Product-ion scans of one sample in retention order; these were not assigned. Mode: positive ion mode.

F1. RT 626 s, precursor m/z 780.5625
	55.0558 Th / 2
	56.0511 Th / 2
	57.0715 Th / 6
	60.0824 Th / 2
	67.0559 Th / 8
	69.0717 Th / 3
	71.0747 Th / 6
	71.0873 Th / 3
	79.0560 Th / 2
	81.0716 Th / 9
	83.0874 Th / 3
	85.1032 Th / 2
	86.0982 Th / 30
	95.0874 Th / 8
	97.1030 Th / 2
	109.1031 Th / 3
	123.1187 Th / 2
	125.0018 Th / 6
	146.9838 Th / 35
	184.0759 Th / 22
	575.5095 Th / 2
	780.5618 Th / 100

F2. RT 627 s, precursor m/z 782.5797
	60.0824 Th / 8
	71.0746 Th / 4
	86.0982 Th / 40
	98.9859 Th / 3
	104.1087 Th / 2
	125.0017 Th / 25
	146.9835 Th / 2
	184.0759 Th / 100
	782.5789 Th / 70

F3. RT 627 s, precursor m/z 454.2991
	55.0558 Th / 3
	57.0351 Th / 8
	57.0715 Th / 24
	67.0559 Th / 4
	69.0716 Th / 4
	71.0872 Th / 17
	81.0716 Th / 7
	83.0873 Th / 5
	85.1029 Th / 10
	95.0873 Th / 9
	97.1030 Th / 3
	109.1029 Th / 4
	123.1187 Th / 2
	257.2509 Th / 3
	282.2831 Th / 3
	313.2777 Th / 100
	454.2984 Th / 24

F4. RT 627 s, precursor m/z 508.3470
	60.0824 Th / 15
	69.0715 Th / 2
	71.0746 Th / 5
	86.0982 Th / 38
	98.9860 Th / 2
	104.1088 Th / 69
	125.0017 Th / 20
	184.0759 Th / 74
	325.2778 Th / 2
	490.3362 Th / 3
	508.3465 Th / 100

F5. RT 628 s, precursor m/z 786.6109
	60.0824 Th / 9
	71.0747 Th / 4
	86.0982 Th / 39
	98.9860 Th / 3
	104.1088 Th / 3
	125.0018 Th / 24
	184.0760 Th / 100
	185.0795 Th / 3
	786.6083 Th / 52

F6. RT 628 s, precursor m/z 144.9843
	62.9307 Th / 27
	71.0509 Th / 6
	99.0459 Th / 25
	103.9575 Th / 4
	121.9681 Th / 100
	122.0211 Th / 2
	127.0410 Th / 6
	144.9840 Th / 15

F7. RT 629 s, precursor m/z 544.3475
	60.0824 Th / 13
	71.0747 Th / 4
	86.0983 Th / 39
	91.0561 Th / 1
	98.9860 Th / 2
	104.1089 Th / 63
	125.0018 Th / 20
	184.0760 Th / 70
	526.3397 Th / 2
	544.3472 Th / 100

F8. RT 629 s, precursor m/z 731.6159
	60.0824 Th / 8
	71.0747 Th / 3
	86.0982 Th / 35
	98.9860 Th / 3
	104.1089 Th / 3
	125.0017 Th / 23
	184.0760 Th / 100
	731.6155 Th / 54

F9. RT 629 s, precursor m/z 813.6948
	60.0824 Th / 9
	71.0747 Th / 4
	86.0983 Th / 39
	87.1015 Th / 2
	98.9860 Th / 3
	104.1089 Th / 3
	125.0018 Th / 25
	184.0760 Th / 100
	185.0795 Th / 5
	813.7052 Th / 39

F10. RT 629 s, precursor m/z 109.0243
	67.0558 Th / 2
	70.9436 Th / 3
	71.9419 Th / 2
	74.9993 Th / 3
	77.0027 Th / 10
	78.0005 Th / 5
	86.0082 Th / 100
	87.0058 Th / 65
	95.0135 Th / 12
	96.0111 Th / 9
	98.0153 Th / 12
	109.0242 Th / 5

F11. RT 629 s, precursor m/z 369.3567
	55.0558 Th / 4
	57.0715 Th / 6
	67.0559 Th / 9
	69.0717 Th / 9
	71.0873 Th / 5
	81.0717 Th / 19
	83.0873 Th / 8
	93.0717 Th / 8
	95.0874 Th / 19
	105.0717 Th / 8
	107.0874 Th / 8
	109.1031 Th / 17
	119.0874 Th / 8
	121.1028 Th / 6
	123.1189 Th / 6
	133.1032 Th / 7
	135.1188 Th / 14
	147.1188 Th / 27
	149.1347 Th / 7
	161.1346 Th / 16
	175.1503 Th / 6
	369.3564 Th / 100

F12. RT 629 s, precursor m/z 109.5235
	72.9390 Th / 3
	78.0005 Th / 8
	86.0081 Th / 6
	87.0059 Th / 100
	96.0112 Th / 14

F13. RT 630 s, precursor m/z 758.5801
	60.0824 Th / 9
	71.0747 Th / 4
	86.0982 Th / 38
	98.9859 Th / 3
	104.1088 Th / 2
	125.0017 Th / 24
	184.0759 Th / 100
	758.5790 Th / 64

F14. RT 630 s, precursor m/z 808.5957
	60.0824 Th / 9
	71.0747 Th / 6
	86.0982 Th / 45
	98.9860 Th / 4
	104.1088 Th / 3
	125.0017 Th / 25
	146.9838 Th / 7
	184.0759 Th / 100
	808.5938 Th / 70

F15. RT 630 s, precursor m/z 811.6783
	60.0824 Th / 8
	71.0746 Th / 4
	86.0982 Th / 41
	87.1015 Th / 3
	98.9859 Th / 3
	104.1088 Th / 3
	125.0017 Th / 26
	184.0759 Th / 100
	185.0794 Th / 7

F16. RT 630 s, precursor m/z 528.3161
	55.0559 Th / 3
	62.0617 Th / 11
	67.0559 Th / 9
	69.0716 Th / 2
	79.0560 Th / 6
	81.0717 Th / 7
	91.0560 Th / 8
	93.0716 Th / 6
	95.0874 Th / 5
	98.9860 Th / 5
	105.0717 Th / 5
	107.0873 Th / 2
	117.0718 Th / 3
	119.0874 Th / 3
	121.1031 Th / 2
	131.0874 Th / 3
	133.1029 Th / 2
	145.1029 Th / 2
	356.2989 Th / 2
	387.2941 Th / 8
	510.3049 Th / 14
	528.3154 Th / 100

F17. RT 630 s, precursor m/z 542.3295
	55.0558 Th / 1
	60.0824 Th / 3
	67.0558 Th / 3
	71.0745 Th / 2
	81.0717 Th / 3
	86.0983 Th / 15
	93.0716 Th / 1
	95.0874 Th / 3
	104.1089 Th / 53
	146.9838 Th / 14
	184.0762 Th / 1
	337.2778 Th / 5
	439.2285 Th / 1
	483.2547 Th / 17
	542.3290 Th / 100

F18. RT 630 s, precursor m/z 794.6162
	60.0824 Th / 9
	71.0746 Th / 6
	86.0982 Th / 41
	98.9860 Th / 3
	104.1089 Th / 4
	125.0018 Th / 24
	146.9838 Th / 2
	184.0759 Th / 100
	794.6157 Th / 60

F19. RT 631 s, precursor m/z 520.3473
	60.0824 Th / 15
	67.0559 Th / 2
	71.0747 Th / 3
	81.0717 Th / 2
	86.0982 Th / 43
	98.9861 Th / 2
	104.1089 Th / 73
	125.0018 Th / 20
	184.0760 Th / 85
	502.3365 Th / 3
	520.3470 Th / 100

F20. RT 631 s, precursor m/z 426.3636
	57.0351 Th / 3
	60.0824 Th / 11
	69.0715 Th / 2
	85.0302 Th / 100
	144.1039 Th / 3
	426.3634 Th / 85

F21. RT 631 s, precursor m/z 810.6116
	60.0824 Th / 9
	71.0746 Th / 5
	86.0982 Th / 42
	98.9860 Th / 4
	104.1088 Th / 3
	125.0018 Th / 26
	184.0760 Th / 100
	810.6107 Th / 59

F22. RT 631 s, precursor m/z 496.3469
	60.0824 Th / 9
	71.0746 Th / 3
	86.0982 Th / 36
	98.9860 Th / 2
	104.1089 Th / 10
	125.0017 Th / 22
	184.0760 Th / 100
	496.3463 Th / 61

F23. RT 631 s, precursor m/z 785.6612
	60.0824 Th / 9
	71.0747 Th / 3
	86.0983 Th / 39
	87.1015 Th / 4
	98.9860 Th / 3
	104.1088 Th / 3
	125.0018 Th / 27
	184.0760 Th / 100
	185.0796 Th / 10

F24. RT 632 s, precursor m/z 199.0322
	55.9360 Th / 9
	74.0981 Th / 20
	78.9987 Th / 9
	88.9703 Th / 4
	97.0094 Th / 23
	100.0775 Th / 7
	106.9938 Th / 39
	120.0256 Th / 2
	125.0044 Th / 100
	125.9628 Th / 2
	128.9526 Th / 17
	130.0096 Th / 8
	135.9471 Th / 5
	146.9633 Th / 16
	148.0204 Th / 15
	153.9580 Th / 5
	158.0050 Th / 45
	158.9634 Th / 10
	169.9796 Th / 4
	176.0158 Th / 37
	176.9742 Th / 6
	199.0319 Th / 4

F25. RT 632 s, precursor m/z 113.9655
	55.9359 Th / 4
	68.0511 Th / 49
	69.0715 Th / 7
	70.0670 Th / 4
	72.0461 Th / 6
	72.9389 Th / 100
	86.0619 Th / 10
	86.0732 Th / 39
	90.9495 Th / 39
	91.0029 Th / 28
	96.0825 Th / 4
	100.0078 Th / 12
	104.0838 Th / 12
	108.9601 Th / 7
	113.9654 Th / 20

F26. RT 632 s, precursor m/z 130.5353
	56.0511 Th / 8
	67.9365 Th / 8
	71.9309 Th / 5
	72.9389 Th / 4
	78.9989 Th / 9
	84.0462 Th / 76
	84.0826 Th / 100
	85.0087 Th / 38
	85.0666 Th / 5
	85.0859 Th / 5
	86.0618 Th / 4
	88.0063 Th / 6
	88.0777 Th / 5
	93.0384 Th / 4
	94.0138 Th / 8
	97.0095 Th / 93
	107.9524 Th / 4
	108.0247 Th / 20
	120.0256 Th / 34
	125.9631 Th / 8
	126.9737 Th / 5
	128.9535 Th / 4

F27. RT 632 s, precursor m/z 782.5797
	60.0824 Th / 8
	71.0746 Th / 4
	86.0982 Th / 41
	98.9860 Th / 3
	104.1088 Th / 2
	125.0017 Th / 25
	146.9837 Th / 2
	184.0759 Th / 100
	782.5790 Th / 69

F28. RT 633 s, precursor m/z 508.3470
	60.0824 Th / 15
	69.0715 Th / 2
	71.0746 Th / 4
	86.0982 Th / 41
	95.0874 Th / 2
	98.9862 Th / 2
	104.1088 Th / 68
	125.0017 Th / 22
	184.0759 Th / 76
	325.2777 Th / 2
	490.3342 Th / 3
	508.3464 Th / 100

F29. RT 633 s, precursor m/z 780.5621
	55.0558 Th / 2
	57.0715 Th / 6
	60.0824 Th / 2
	67.0559 Th / 8
	69.0715 Th / 3
	71.0746 Th / 6
	71.0872 Th / 3
	79.0559 Th / 2
	81.0716 Th / 8
	83.0874 Th / 2
	85.1028 Th / 2
	86.0982 Th / 29
	93.0717 Th / 2
	95.0874 Th / 7
	109.1029 Th / 3
	123.1187 Th / 2
	125.0017 Th / 5
	146.9837 Th / 31
	184.0759 Th / 21
	575.5095 Th / 2
	597.4894 Th / 2
	780.5614 Th / 100

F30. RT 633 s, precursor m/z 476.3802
	53.0400 Th / 1
	55.0559 Th / 4
	57.0351 Th / 2
	57.0715 Th / 1
	60.0824 Th / 14
	67.0559 Th / 12
	69.0716 Th / 4
	79.0559 Th / 7
	81.0717 Th / 11
	83.0872 Th / 2
	85.0302 Th / 58
	86.0980 Th / 2
	91.0560 Th / 3
	93.0717 Th / 8
	95.0873 Th / 10
	105.0718 Th / 2
	107.0872 Th / 4
	109.1034 Th / 3
	121.1030 Th / 5
	135.1190 Th / 2
	144.1039 Th / 3
	476.3795 Th / 100

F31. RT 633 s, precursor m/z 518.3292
	55.0558 Th / 2
	56.0512 Th / 1
	57.0351 Th / 4
	57.0715 Th / 14
	67.0559 Th / 2
	69.0716 Th / 2
	71.0747 Th / 4
	71.0872 Th / 9
	81.0716 Th / 3
	83.0873 Th / 3
	85.1030 Th / 5
	86.0982 Th / 20
	95.0873 Th / 6
	97.1030 Th / 2
	104.1088 Th / 2
	109.1031 Th / 3
	123.1187 Th / 1
	146.9838 Th / 35
	257.2510 Th / 2
	313.2777 Th / 21
	459.2543 Th / 3
	518.3289 Th / 100

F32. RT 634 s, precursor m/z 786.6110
	60.0824 Th / 8
	71.0746 Th / 4
	86.0982 Th / 41
	98.9860 Th / 3
	104.1089 Th / 3
	125.0017 Th / 26
	184.0759 Th / 100
	185.0794 Th / 3
	786.6079 Th / 58

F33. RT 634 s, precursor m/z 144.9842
	62.9307 Th / 26
	71.0507 Th / 6
	99.0459 Th / 24
	103.9575 Th / 7
	121.9681 Th / 100
	127.0405 Th / 7
	144.9841 Th / 18

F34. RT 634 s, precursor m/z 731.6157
	60.0824 Th / 8
	71.0747 Th / 4
	86.0982 Th / 36
	98.9859 Th / 3
	104.1089 Th / 4
	125.0017 Th / 24
	184.0759 Th / 100
	731.6155 Th / 58

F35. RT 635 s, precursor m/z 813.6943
	60.0824 Th / 8
	71.0747 Th / 3
	86.0982 Th / 41
	87.1014 Th / 2
	98.9860 Th / 4
	104.1088 Th / 4
	125.0017 Th / 26
	184.0759 Th / 100
	185.0795 Th / 5
	813.7026 Th / 45

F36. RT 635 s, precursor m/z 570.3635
	60.0824 Th / 16
	67.0560 Th / 2
	71.0747 Th / 6
	79.0560 Th / 2
	86.0982 Th / 47
	91.0559 Th / 2
	98.9861 Th / 3
	104.1089 Th / 70
	125.0017 Th / 24
	184.0759 Th / 78
	552.3525 Th / 2
	570.3629 Th / 100

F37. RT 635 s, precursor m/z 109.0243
	67.0560 Th / 5
	74.9993 Th / 6
	77.0027 Th / 7
	78.0004 Th / 4
	86.0082 Th / 100
	87.0058 Th / 50
	95.0135 Th / 16
	96.0112 Th / 6
	98.0152 Th / 10
	109.0243 Th / 4

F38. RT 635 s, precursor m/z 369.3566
	55.0559 Th / 5
	57.0715 Th / 7
	67.0560 Th / 7
	69.0717 Th / 8
	71.0873 Th / 6
	81.0716 Th / 19
	83.0872 Th / 8
	93.0717 Th / 8
	95.0873 Th / 17
	105.0717 Th / 9
	107.0873 Th / 8
	109.1031 Th / 15
	119.0874 Th / 6
	121.1031 Th / 6
	123.1187 Th / 7
	133.1032 Th / 6
	135.1187 Th / 12
	147.1189 Th / 19
	149.1346 Th / 6
	161.1347 Th / 16
	175.1507 Th / 5
	369.3564 Th / 100

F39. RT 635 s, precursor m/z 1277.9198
	56.0511 Th / 2
	60.0824 Th / 7
	71.0747 Th / 6
	86.0982 Th / 39
	98.9859 Th / 4
	104.1088 Th / 6
	125.0017 Th / 22
	146.9836 Th / 8
	184.0759 Th / 100
	1277.9187 Th / 35

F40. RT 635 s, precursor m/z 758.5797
	60.0824 Th / 8
	71.0747 Th / 3
	86.0982 Th / 35
	98.9860 Th / 3
	104.1089 Th / 3
	125.0017 Th / 23
	184.0759 Th / 100
	758.5790 Th / 61

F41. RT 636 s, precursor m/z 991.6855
	60.0824 Th / 7
	71.0747 Th / 3
	86.0982 Th / 29
	104.1088 Th / 3
	125.0017 Th / 17
	184.0759 Th / 100
	991.6849 Th / 37

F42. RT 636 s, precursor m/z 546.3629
	60.0824 Th / 8
	71.0747 Th / 3
	86.0982 Th / 38
	98.9860 Th / 3
	104.1088 Th / 4
	125.0017 Th / 23
	184.0759 Th / 100
	546.3625 Th / 65

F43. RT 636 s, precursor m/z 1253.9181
	60.0824 Th / 7
	71.0746 Th / 4
	86.0982 Th / 33
	98.9860 Th / 3
	104.1088 Th / 3
	125.0017 Th / 21
	184.0759 Th / 100
	1253.9203 Th / 26

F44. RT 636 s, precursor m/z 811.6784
	60.0824 Th / 9
	71.0747 Th / 4
	86.0982 Th / 39
	87.1014 Th / 2
	98.9860 Th / 3
	104.1089 Th / 4
	125.0018 Th / 26
	184.0759 Th / 100
	185.0794 Th / 7

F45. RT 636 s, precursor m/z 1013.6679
	55.0559 Th / 3
	56.0511 Th / 2
	57.0351 Th / 5
	57.0715 Th / 18
	67.0560 Th / 3
	69.0716 Th / 3
	71.0747 Th / 7
	71.0873 Th / 12
	81.0716 Th / 5
	83.0873 Th / 4
	85.1030 Th / 8
	86.0982 Th / 39
	95.0875 Th / 7
	104.1087 Th / 4
	109.1030 Th / 4
	146.9838 Th / 85
	188.0101 Th / 2
	257.2513 Th / 2
	313.2778 Th / 43
	459.2544 Th / 27
	518.3282 Th / 6
	1013.6676 Th / 100

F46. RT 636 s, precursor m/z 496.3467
	60.0824 Th / 8
	71.0747 Th / 2
	86.0982 Th / 34
	98.9860 Th / 2
	104.1088 Th / 3
	125.0017 Th / 22
	184.0759 Th / 100
	496.3464 Th / 61

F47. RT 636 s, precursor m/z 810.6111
	60.0824 Th / 9
	71.0747 Th / 4
	86.0982 Th / 40
	98.9860 Th / 3
	104.1088 Th / 3
	125.0017 Th / 24
	184.0759 Th / 100
	810.6102 Th / 61

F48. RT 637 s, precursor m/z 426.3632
	57.0351 Th / 3
	60.0824 Th / 12
	69.0715 Th / 3
	85.0302 Th / 100
	86.0983 Th / 3
	95.0872 Th / 2
	144.1036 Th / 3
	426.3633 Th / 81

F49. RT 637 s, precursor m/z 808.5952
	60.0824 Th / 10
	71.0747 Th / 5
	86.0982 Th / 46
	98.9860 Th / 4
	104.1088 Th / 12
	125.0017 Th / 26
	146.9838 Th / 3
	184.0759 Th / 100
	808.5961 Th / 63

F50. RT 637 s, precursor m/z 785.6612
	60.0824 Th / 8
	71.0747 Th / 4
	86.0982 Th / 39
	87.1015 Th / 4
	98.9860 Th / 3
	104.1088 Th / 3
	125.0017 Th / 27
	184.0759 Th / 100
	185.0795 Th / 11

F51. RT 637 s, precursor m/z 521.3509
	55.0557 Th / 1
	56.0510 Th / 2
	60.0824 Th / 12
	61.0857 Th / 1
	67.0558 Th / 3
	69.0717 Th / 2
	71.0746 Th / 4
	81.0715 Th / 3
	86.0982 Th / 35
	87.1015 Th / 8
	95.0873 Th / 2
	98.9860 Th / 2
	104.1088 Th / 58
	105.1120 Th / 11
	125.0016 Th / 20
	126.0052 Th / 2
	184.0759 Th / 62
	185.0795 Th / 15
	264.2719 Th / 1
	503.3379 Th / 3
	521.3502 Th / 100

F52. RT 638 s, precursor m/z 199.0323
	55.9360 Th / 10
	74.0981 Th / 20
	78.9987 Th / 9
	88.9701 Th / 3
	97.0094 Th / 22
	100.0775 Th / 6
	106.9938 Th / 36
	120.0254 Th / 2
	125.0044 Th / 100
	125.9630 Th / 2
	128.9527 Th / 13
	130.0098 Th / 8
	135.9471 Th / 5
	146.9634 Th / 13
	148.0204 Th / 13
	153.9580 Th / 5
	158.0050 Th / 43
	158.9636 Th / 8
	169.9796 Th / 4
	176.0158 Th / 41
	176.9742 Th / 5
	199.0320 Th / 3

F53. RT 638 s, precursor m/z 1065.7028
	60.0824 Th / 10
	71.0746 Th / 4
	86.0982 Th / 36
	98.9861 Th / 2
	104.1088 Th / 29
	125.0016 Th / 18
	184.0758 Th / 100
	1065.7023 Th / 43

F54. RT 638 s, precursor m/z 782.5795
	60.0824 Th / 9
	71.0746 Th / 4
	86.0982 Th / 39
	98.9859 Th / 3
	104.1088 Th / 3
	125.0017 Th / 24
	184.0759 Th / 100
	782.5790 Th / 67

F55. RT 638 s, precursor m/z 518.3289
	55.0556 Th / 2
	56.0510 Th / 1
	57.0351 Th / 4
	57.0715 Th / 15
	67.0558 Th / 2
	69.0715 Th / 3
	71.0747 Th / 3
	71.0872 Th / 7
	81.0715 Th / 3
	83.0874 Th / 3
	85.1029 Th / 4
	86.0982 Th / 19
	95.0873 Th / 5
	97.1032 Th / 2
	104.1088 Th / 1
	109.1030 Th / 3
	123.1186 Th / 1
	146.9837 Th / 35
	257.2507 Th / 1
	313.2774 Th / 21
	459.2547 Th / 3
	518.3286 Th / 100

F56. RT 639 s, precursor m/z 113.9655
	58.0668 Th / 7
	68.0512 Th / 54
	69.0353 Th / 5
	69.0716 Th / 10
	70.0667 Th / 6
	72.0460 Th / 8
	72.0827 Th / 6
	72.9388 Th / 100
	81.9984 Th / 4
	83.0591 Th / 4
	86.0616 Th / 11
	86.0731 Th / 49
	90.9495 Th / 37
	91.0028 Th / 32
	96.0459 Th / 5
	100.0078 Th / 15
	104.0839 Th / 12
	108.9599 Th / 8
	113.9656 Th / 20

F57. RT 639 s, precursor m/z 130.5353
	56.0511 Th / 11
	60.9882 Th / 6
	67.9366 Th / 8
	71.9310 Th / 4
	72.0826 Th / 5
	78.9988 Th / 10
	84.0462 Th / 76
	84.0825 Th / 100
	85.0086 Th / 36
	85.0494 Th / 4
	85.0860 Th / 4
	86.0620 Th / 7
	88.0061 Th / 10
	93.0384 Th / 3
	94.0138 Th / 8
	97.0095 Th / 93
	107.9523 Th / 4
	108.0246 Th / 23
	111.0224 Th / 4
	120.0255 Th / 37
	125.9630 Th / 9
	126.9738 Th / 4

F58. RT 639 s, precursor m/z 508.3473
	55.0558 Th / 2
	60.0824 Th / 14
	69.0716 Th / 2
	71.0747 Th / 4
	86.0982 Th / 42
	95.0875 Th / 2
	98.9859 Th / 2
	104.1088 Th / 56
	125.0017 Th / 22
	184.0759 Th / 86
	325.2772 Th / 2
	490.3376 Th / 3
	508.3463 Th / 100

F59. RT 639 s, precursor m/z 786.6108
	60.0824 Th / 9
	71.0747 Th / 4
	86.0982 Th / 39
	98.9859 Th / 4
	104.1088 Th / 3
	125.0017 Th / 24
	184.0759 Th / 100
	185.0794 Th / 3
	786.6084 Th / 64

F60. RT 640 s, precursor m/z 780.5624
	55.0558 Th / 2
	57.0715 Th / 6
	60.0824 Th / 2
	67.0559 Th / 9
	69.0715 Th / 3
	71.0746 Th / 6
	71.0873 Th / 4
	79.0560 Th / 2
	81.0716 Th / 10
	83.0873 Th / 2
	85.1030 Th / 2
	86.0982 Th / 33
	93.0717 Th / 2
	95.0873 Th / 7
	109.1029 Th / 4
	123.1189 Th / 2
	125.0016 Th / 6
	146.9837 Th / 37
	184.0759 Th / 27
	575.5124 Th / 2
	597.4919 Th / 2
	780.5613 Th / 100

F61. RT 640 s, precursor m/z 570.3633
	60.0824 Th / 14
	71.0746 Th / 7
	86.0982 Th / 43
	91.0561 Th / 2
	96.9470 Th / 2
	98.9859 Th / 3
	104.1088 Th / 67
	125.0017 Th / 23
	184.0758 Th / 75
	552.3554 Th / 2
	570.3628 Th / 100

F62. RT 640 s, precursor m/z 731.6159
	60.0824 Th / 9
	71.0746 Th / 3
	86.0982 Th / 36
	98.9859 Th / 3
	104.1088 Th / 3
	125.0017 Th / 23
	184.0759 Th / 100
	731.6154 Th / 53

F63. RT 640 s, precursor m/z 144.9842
	62.9307 Th / 27
	71.0509 Th / 7
	80.9414 Th / 2
	81.0354 Th / 3
	99.0459 Th / 26
	103.9575 Th / 5
	121.9680 Th / 100
	127.0406 Th / 9
	144.9841 Th / 19

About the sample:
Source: Homo sapiens
Study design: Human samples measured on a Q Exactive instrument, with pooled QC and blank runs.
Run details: method: Q Exactive
Study: data grenoble-08-06-2020-blabla
